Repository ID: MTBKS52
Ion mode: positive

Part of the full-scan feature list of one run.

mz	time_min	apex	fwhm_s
631.573	17.65	4.9e1	5
708.509	17.65	4.5e1	5
401.288	17.65	4.3e1	14
542.429	17.65	1.9e1	4
514.537	17.65	1.8e1	4
331.214	17.65	1.8e1	4
723.671	17.65	1.7e1	5
469.918	17.65	1.7e1	4
637.632	17.66	5.4e1	5
572.511	17.66	3.3e1	6
729.640	17.66	3.0e1	5
413.277	17.66	2.8e1	4
639.534	17.66	1.9e1	3
534.487	17.67	5.1e1	8
539.522	17.67	3.6e1	4
217.102	17.67	2.5e1	4
485.383	17.67	2.0e1	7
242.922	17.67	1.9e1	5
563.527	17.67	5.4e1	6
587.519	17.67	4.9e1	11
751.515	17.67	4.7e1	4
522.490	17.67	4.0e1	5
597.618	17.67	2.8e1	5
611.532	17.67	2.8e1	5
424.372	17.67	2.2e1	3
366.320	17.67	1.8e1	6
716.663	17.68	4.8e1	4
694.476	17.68	3.7e1	14
393.295	17.68	1.4e1	5
623.617	17.69	5.5e1	2
663.640	17.69	4.0e1	8
520.481	17.69	3.4e1	7
535.493	17.69	3.3e1	6
391.282	17.69	2.0e1	3
585.505	17.70	3.8e1	5
492.441	17.70	2.2e1	8
685.639	17.70	2.1e1	7
371.268	17.70	2.0e1	4
469.323	17.70	1.4e1	4
553.539	17.71	4.5e1	13
526.536	17.71	3.7e1	4
557.465	17.71	3.0e1	8
653.664	17.71	2.9e1	4
640.672	17.71	2.6e1	7
407.333	17.71	1.7e1	4
136.025	17.71	1.4e1	7
615.547	17.72	5.2e1	3
663.463	17.72	5.1e1	6
655.578	17.72	4.0e1	5
763.521	17.72	2.8e1	4
443.323	17.72	2.2e1	4
559.488	17.72	3.4e1	9
697.611	17.72	3.1e1	4
401.282	17.72	3.0e1	7
705.511	17.72	2.8e1	4
410.342	17.72	2.2e1	5
791.612	17.72	1.9e1	5
661.626	17.73	5.0e1	6
493.435	17.73	2.8e1	7
707.684	17.73	2.7e1	4
135.005	17.73	1.5e1	6
770.730	17.73	1.5e1	4
659.604	17.74	5.0e1	6
549.505	17.74	4.7e1	7
706.722	17.74	2.9e1	5
611.509	17.74	2.5e1	4
674.643	17.75	5.6e1	5
628.564	17.75	5.4e1	4
643.564	17.75	4.6e1	6
716.688	17.75	4.1e1	5
756.744	17.75	1.6e1	6
548.505	17.76	4.9e1	4
600.541	17.76	4.8e1	5
627.546	17.76	4.8e1	6
535.486	17.76	4.5e1	4
704.688	17.76	3.7e1	3
687.647	17.76	3.2e1	6
391.289	17.76	2.6e1	4
480.442	17.76	2.6e1	5
560.509	17.77	4.7e1	3
547.491	17.77	4.4e1	8
573.490	17.77	3.9e1	4
525.503	17.77	3.8e1	6
709.500	17.77	2.8e1	3
530.457	17.77	2.4e1	6
543.441	17.77	2.4e1	4
615.540	17.77	5.5e1	3
671.597	17.77	4.3e1	5
570.464	17.77	3.1e1	4
512.519	17.79	2.7e1	3
103.506	17.82	4.7e1	2
374.796	17.82	3.3e1	3
199.984	17.83	3.4e1	4
358.810	17.84	5.1e1	2
124.955	17.86	2.6e1	6
155.977	17.86	2.4e1	5
139.920	17.86	1.2e1	5
425.757	17.87	5.1e1	4
354.829	17.87	3.4e1	3
286.882	17.88	3.6e1	4
